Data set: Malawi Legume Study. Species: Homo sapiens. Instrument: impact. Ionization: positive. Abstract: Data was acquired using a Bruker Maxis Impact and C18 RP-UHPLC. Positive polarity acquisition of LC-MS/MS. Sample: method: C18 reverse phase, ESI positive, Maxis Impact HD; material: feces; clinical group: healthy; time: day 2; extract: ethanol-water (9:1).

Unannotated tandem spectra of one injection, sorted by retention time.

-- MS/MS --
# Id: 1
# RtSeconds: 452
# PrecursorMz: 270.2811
270.283 = 1.000
254.256 = 0.036
247.717 = 0.039
227.098 = 0.039
187.988 = 0.034
134.991 = 0.031
121.100 = 0.032
100.121 = 0.051
99.120 = 0.036
96.087 = 0.038
83.085 = 0.031

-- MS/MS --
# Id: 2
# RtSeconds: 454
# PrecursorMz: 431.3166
431.315 = 1.000
429.311 = 0.014
384.332 = 0.011
167.091 = 0.046
166.087 = 0.423
135.114 = 0.009
121.086 = 0.044
120.081 = 0.273
85.028 = 0.013

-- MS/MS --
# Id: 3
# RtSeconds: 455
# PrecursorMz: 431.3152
431.315 = 1.000
429.386 = 0.046
429.287 = 0.019
429.207 = 0.024
428.372 = 0.033
409.501 = 0.021
384.339 = 0.033
265.258 = 0.036
217.121 = 0.019
168.094 = 0.025
167.091 = 0.130
166.087 = 0.864
135.119 = 0.032
131.050 = 0.025
121.081 = 0.056
120.081 = 0.637
93.070 = 0.018

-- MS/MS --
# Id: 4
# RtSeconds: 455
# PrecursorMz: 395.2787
395.280 = 1.000
393.300 = 0.036
393.212 = 0.035
392.400 = 0.021
354.279 = 0.017
353.282 = 0.038
352.296 = 0.018
327.239 = 0.030
270.930 = 0.023
265.253 = 0.029
233.149 = 0.017
211.104 = 0.019
184.034 = 0.020
133.104 = 0.035
132.102 = 0.393
86.096 = 0.178
86.028 = 0.017
81.065 = 0.017

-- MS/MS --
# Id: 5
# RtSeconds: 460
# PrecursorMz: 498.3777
496.395 = 0.071
496.350 = 0.087
477.833 = 0.081
415.105 = 0.068
414.992 = 0.065
408.362 = 0.065
381.435 = 0.071
381.298 = 0.183
344.166 = 0.077
342.266 = 0.065
327.301 = 0.115
174.106 = 0.084
159.062 = 0.074
155.090 = 0.084
142.901 = 0.065
141.073 = 0.183
140.067 = 1.000
98.989 = 0.074

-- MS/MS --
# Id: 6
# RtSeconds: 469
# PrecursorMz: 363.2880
363.291 = 1.000
361.156 = 0.069
332.702 = 0.088
324.689 = 0.147
284.813 = 0.069
267.237 = 0.075
236.995 = 0.124
234.987 = 0.088
226.952 = 0.114
216.966 = 0.069
184.887 = 0.065
176.970 = 0.209
173.966 = 0.069
170.153 = 0.085
158.964 = 0.069
149.025 = 0.327
123.116 = 0.072
81.068 = 0.114

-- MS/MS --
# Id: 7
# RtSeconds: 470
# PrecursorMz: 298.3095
282.220 = 0.549
279.197 = 0.569
275.259 = 0.471
261.271 = 0.412
256.287 = 0.627
256.261 = 1.000
227.211 = 0.922
209.189 = 0.333
185.148 = 0.471
158.192 = 0.353
154.140 = 0.666
149.131 = 0.883
139.111 = 0.647
135.115 = 0.549
133.099 = 0.471
123.077 = 0.314
109.102 = 0.432
84.081 = 0.432

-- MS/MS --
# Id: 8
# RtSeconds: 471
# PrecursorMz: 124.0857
124.086 = 1.000
124.039 = 0.033
123.963 = 0.031
123.091 = 0.210

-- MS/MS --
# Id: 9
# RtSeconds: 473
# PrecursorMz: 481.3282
479.324 = 0.119
422.162 = 0.082
421.211 = 0.073
419.867 = 0.088
355.236 = 0.079
341.241 = 0.090
341.217 = 0.110
340.257 = 0.308
340.230 = 0.189
339.233 = 1.000
339.153 = 0.071
313.276 = 0.184
195.000 = 0.071
161.089 = 0.090
156.167 = 0.068
135.107 = 0.068
123.090 = 0.079
95.082 = 0.068

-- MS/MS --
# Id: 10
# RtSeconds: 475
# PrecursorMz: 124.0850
124.087 = 1.000
115.960 = 0.044
83.064 = 0.099

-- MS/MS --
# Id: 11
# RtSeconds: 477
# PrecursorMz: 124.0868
124.086 = 1.000
116.972 = 0.022

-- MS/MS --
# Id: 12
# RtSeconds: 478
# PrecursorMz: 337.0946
335.222 = 1.000
335.178 = 0.633
318.869 = 0.667
309.110 = 0.567
269.272 = 0.833
267.128 = 0.733
263.121 = 0.733
234.120 = 0.900
182.849 = 0.633
169.031 = 0.700
125.095 = 0.600
119.083 = 0.867
81.069 = 0.933
